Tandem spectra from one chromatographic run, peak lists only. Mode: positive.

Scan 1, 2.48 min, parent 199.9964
78.9884 66
120.9597 113
122.9531 198
138.9528 172
148.9456 108
156.9653 200
158.9737 130
170.9581 67
174.9783 999
175.9714 83
176.9829 602
177.9743 71
186.9380 73
188.9729 149
192.9907 85
193.9838 97
194.9911 161
197.9980 103

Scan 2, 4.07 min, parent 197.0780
78.9851 55
138.9534 187
156.9630 283
174.9749 999
175.9802 80
176.9824 132
188.9769 211
195.0018 67

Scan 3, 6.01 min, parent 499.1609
84.0848 72
126.9520 51
153.0052 48
161.0115 123
177.0079 50
179.0268 55
203.0241 63
251.0591 54
253.0452 60
259.1469 53
277.0747 93
283.8543 53
295.0801 106
353.8358 50
365.0953 109
437.1910 999
438.1895 183
439.1910 83

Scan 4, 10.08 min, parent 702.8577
133.0796 52
135.0058 87
158.9633 109
186.1246 112
203.1650 56
213.1078 55
226.9501 999
233.1644 54
283.1871 63
294.9364 126
307.1463 52
308.9086 62
310.9957 55
331.2128 68
351.2230 52
371.2386 66
426.2484 59
474.7949 55

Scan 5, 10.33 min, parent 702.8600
101.0645 59
117.1037 65
145.1093 61
175.1326 108
186.1265 122
199.0976 80
226.9508 999
233.1869 67
257.1382 60
260.9544 59
294.9382 179
362.9229 506
380.2349 73
430.9080 527
431.9126 81
498.8947 98
505.3269 90
563.3843 61

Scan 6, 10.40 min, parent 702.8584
90.9770 71
133.0928 90
158.9661 83
177.1098 82
186.1247 115
213.1166 78
226.9528 999
244.1635 146
294.9379 183
342.2247 69
362.9274 732
389.2597 82
409.2654 76
430.9131 626
447.2854 98
498.8953 123
621.4158 82
679.4599 111

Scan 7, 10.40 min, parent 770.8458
159.1441 73
177.1120 125
193.0886 79
208.1417 140
213.1082 135
226.9523 999
230.1451 73
259.1688 96
266.1790 75
294.9380 166
313.1406 74
317.0280 70
351.1859 86
362.9239 356
430.9093 265
493.8033 78
588.7909 68
632.5331 97

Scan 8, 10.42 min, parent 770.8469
89.0647 58
158.9603 74
176.0628 101
199.0911 107
202.1183 56
213.1107 69
226.9513 999
227.9542 83
294.9291 76
315.1765 56
337.1961 78
343.2014 55
362.9213 264
367.1708 60
430.9088 138
431.2618 73
498.8945 55
628.5334 62

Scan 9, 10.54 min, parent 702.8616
157.1252 63
158.9647 72
175.1313 108
226.9520 999
227.1282 57
253.1731 51
270.9726 107
294.9353 141
313.1936 62
351.1954 51
362.9264 472
430.9092 459
431.9081 57
448.2888 71
457.2178 58
505.3176 53
506.3316 55
679.4702 62

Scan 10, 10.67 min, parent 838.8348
133.0862 136
143.1172 80
193.1296 66
198.9745 69
211.0909 78
226.9507 999
294.9370 328
337.2070 68
362.9265 352
363.9234 102
397.9416 91
430.9082 709
431.9193 85
434.9496 73
435.9323 87
461.2715 112
465.2937 67
497.0985 63

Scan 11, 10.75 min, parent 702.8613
103.0074 48
117.0912 67
157.1248 121
158.9672 61
175.1331 49
226.9513 999
227.9544 47
244.1628 66
294.9357 154
362.9237 641
389.2448 73
429.2681 49
430.9146 293
447.2964 113
495.1852 56
496.3315 57
498.9005 95
699.5506 58

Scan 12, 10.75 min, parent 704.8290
135.0036 59
157.1224 64
158.9634 54
186.1284 75
207.1543 49
219.1577 65
226.9529 999
233.1770 57
294.9438 141
296.9896 89
362.9268 413
430.9152 327
434.9576 62
447.2856 71
498.8993 67
505.3246 52
566.8991 79
679.4585 71

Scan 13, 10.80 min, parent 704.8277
99.0850 97
158.9672 126
186.1294 99
215.1423 90
226.9512 999
227.9546 72
235.1652 70
244.1624 76
273.1897 66
294.9417 121
298.0177 71
362.9279 871
389.2466 200
430.9108 770
498.8986 112
524.8204 81
621.4240 70
679.4527 115

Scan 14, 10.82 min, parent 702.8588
115.0803 101
117.0958 187
135.0034 96
158.9650 123
175.1304 83
177.1206 71
186.1227 118
213.1134 179
226.9539 999
244.1620 88
294.9383 127
296.9916 86
298.0208 93
331.2025 63
362.9248 814
363.9254 92
430.9125 630
621.3680 78

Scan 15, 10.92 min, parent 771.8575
133.0904 53
158.9655 52
181.0910 50
197.0795 70
213.1113 57
221.0829 48
226.9520 999
227.9533 55
291.2132 48
294.9457 90
296.9955 76
311.1480 56
351.1842 75
362.9233 431
381.1828 49
430.9148 150
435.2329 65
769.7061 54

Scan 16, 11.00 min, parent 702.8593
158.9656 123
226.9519 999
227.9498 24
267.1284 26
270.9816 26
294.9372 60
302.2068 39
305.2389 26
331.2144 30
362.9256 219
365.1954 23
389.2473 38
430.9128 36
445.2751 25
447.2965 30
505.3252 32
505.3516 33
671.3891 29

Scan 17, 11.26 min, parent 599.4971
137.0132 50
143.0384 41
189.0486 55
193.1219 40
200.9515 42
213.0793 41
223.0875 62
226.9505 187
254.9573 47
256.9011 55
259.0985 50
270.9769 64
271.0219 43
312.8769 51
325.2153 86
372.1508 43
398.8819 54
599.4988 999

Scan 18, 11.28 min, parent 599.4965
90.9829 141
121.1086 42
123.0416 37
135.0055 82
158.9652 54
178.0621 44
181.0830 65
216.9148 42
226.9514 69
274.0397 50
295.1539 59
296.1590 37
316.9443 38
322.8615 38
326.2208 40
398.8769 38
464.2208 47
599.5009 999

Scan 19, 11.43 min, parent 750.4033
87.0486 35
158.9634 66
169.0481 70
226.9485 70
259.1653 38
270.9722 46
290.1418 36
341.0204 52
362.9247 38
431.2550 41
469.9608 50
474.9046 35
478.9686 35
709.3730 999
710.3766 359
711.3707 440
712.3671 58
713.3918 39

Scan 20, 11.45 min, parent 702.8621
90.9770 41
119.9954 46
158.9647 187
160.9683 36
180.1049 33
203.1786 36
226.9500 999
227.9526 41
228.9571 36
237.1073 39
249.0719 33
294.9323 59
298.9726 45
315.1726 35
362.9209 200
430.9127 48
532.2386 35
644.5841 38

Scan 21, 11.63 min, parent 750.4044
132.9907 83
134.0236 72
135.0053 99
158.9637 75
226.9535 192
253.1026 79
268.9628 73
270.9730 199
271.1220 69
271.9828 110
294.9802 65
341.0261 99
362.9235 163
709.3137 73
709.3795 999
710.3806 311
711.3828 406
712.3907 168

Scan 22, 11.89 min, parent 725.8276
115.0778 59
135.0048 76
157.1035 146
186.1212 91
226.9487 58
244.1645 81
313.1908 63
329.1808 75
380.2341 61
437.2808 61
438.7911 67
439.1248 78
505.3292 63
563.3733 70
685.4312 999
686.4374 364
687.4444 141
725.8177 241

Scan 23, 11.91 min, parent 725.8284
186.1241 114
209.0748 65
226.9489 72
256.1295 54
273.1888 87
294.9268 50
362.9277 53
395.1643 53
438.7803 61
445.2484 51
451.2585 68
467.2992 54
519.2115 54
685.4329 999
686.4338 521
687.4197 101
723.3597 61
725.8213 117

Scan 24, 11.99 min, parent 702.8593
108.0956 44
158.9659 181
181.0984 44
226.9513 999
227.0294 49
227.9583 72
251.1255 60
294.9363 117
295.1464 45
309.1250 39
318.2581 53
321.1354 73
323.1282 49
332.2055 39
362.9176 130
430.9142 55
430.9468 57
523.3188 40

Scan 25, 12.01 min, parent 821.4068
139.0705 62
175.0382 52
195.1051 48
226.9495 107
237.1018 48
271.1534 52
273.1573 50
343.0741 55
377.2717 44
409.2214 50
459.9559 50
473.1213 44
685.3457 90
685.4305 999
685.6915 52
686.4349 419
687.4382 138
688.4033 49

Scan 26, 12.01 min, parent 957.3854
158.9663 121
195.0952 77
226.9500 999
227.9506 75
230.9923 50
233.1175 69
291.1140 63
291.1515 87
293.1333 369
293.1711 79
294.1361 47
294.9334 110
295.1479 892
296.1516 174
362.9214 44
430.9181 77
685.4333 180
686.4613 91

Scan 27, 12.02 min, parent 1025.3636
226.9499 999
227.9552 75
270.9659 117
275.1711 66
359.1451 65
359.2515 69
360.2473 67
361.2713 65
362.9213 399
363.1747 148
363.2136 103
363.9216 101
364.1749 76
365.1347 242
365.1911 147
367.1727 108
367.2069 93
368.1819 121

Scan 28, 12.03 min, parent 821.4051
93.0731 50
115.1186 56
156.9886 40
157.1037 44
158.9628 58
159.1377 105
186.9937 44
226.9496 85
251.1236 54
270.9782 65
367.1875 43
399.1086 45
415.2637 71
448.2354 41
459.4298 40
685.4325 999
686.4312 472
687.4285 118

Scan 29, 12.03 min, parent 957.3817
158.9637 54
221.1142 72
223.1335 49
226.9506 999
291.1292 90
292.1792 55
293.1348 300
293.1714 172
294.1679 66
294.9359 51
295.1126 66
295.1490 894
297.1752 71
306.1544 49
307.1484 50
362.9366 54
685.4398 178
686.4321 81

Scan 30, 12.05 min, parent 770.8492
110.0688 71
135.0114 66
158.9625 146
201.0870 95
226.9496 999
227.9489 102
249.1783 69
253.1001 72
269.1335 102
293.1696 74
294.9416 138
296.9927 72
298.9604 83
362.9283 208
364.9430 96
387.1160 68
430.9079 207
518.9965 70

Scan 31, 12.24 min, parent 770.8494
135.0092 71
158.9666 151
162.0608 71
175.0433 70
217.1308 61
226.9511 999
235.0504 60
294.9392 189
296.1303 84
298.0201 71
299.0475 69
362.9178 206
383.1574 70
383.1903 76
430.8987 83
461.3489 69
498.8844 73
613.2254 59

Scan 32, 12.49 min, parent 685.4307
123.0521 47
158.9669 91
175.0329 39
176.0734 39
186.1259 40
198.9582 33
207.0989 44
226.9510 69
237.1005 49
283.1105 37
323.2553 43
341.1486 38
371.2333 35
403.1955 34
411.2042 45
441.1654 44
622.3086 39
685.4284 999

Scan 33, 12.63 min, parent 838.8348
121.0991 66
123.0908 64
135.0027 78
158.9686 117
177.1248 68
226.9515 999
227.9505 101
247.1607 69
265.1336 65
273.1898 71
294.9384 87
295.1296 99
318.1867 71
362.9207 391
430.9047 399
431.9220 78
554.9094 75
637.1406 72

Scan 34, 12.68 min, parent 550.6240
125.0242 32
135.0118 41
147.0028 34
179.0702 39
181.0852 42
191.0646 39
195.1025 35
276.0902 33
279.1196 71
303.1424 35
308.1510 32
309.1579 37
323.1476 35
349.2016 32
395.2054 35
413.1644 37
550.6229 999

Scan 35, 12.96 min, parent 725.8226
158.9668 58
226.9505 108
238.1781 51
242.1032 65
253.1355 57
254.1012 66
255.1625 58
295.1597 80
309.1623 52
311.1613 52
315.0008 99
366.1758 48
391.0979 55
422.9598 52
521.1821 50
685.4312 999
686.4282 210
687.4492 72

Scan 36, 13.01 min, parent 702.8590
103.0141 43
158.9663 179
176.0650 68
191.1006 43
198.9579 42
221.1209 41
226.9510 999
227.9597 41
277.1838 41
296.1557 40
325.1544 53
362.9256 72
392.3231 42
401.2494 43
409.1890 47
415.3947 40
430.9077 110
578.3053 41

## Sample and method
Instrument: maXis 4G
This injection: run type: blank
Dataset: Bile acids gavage experiment
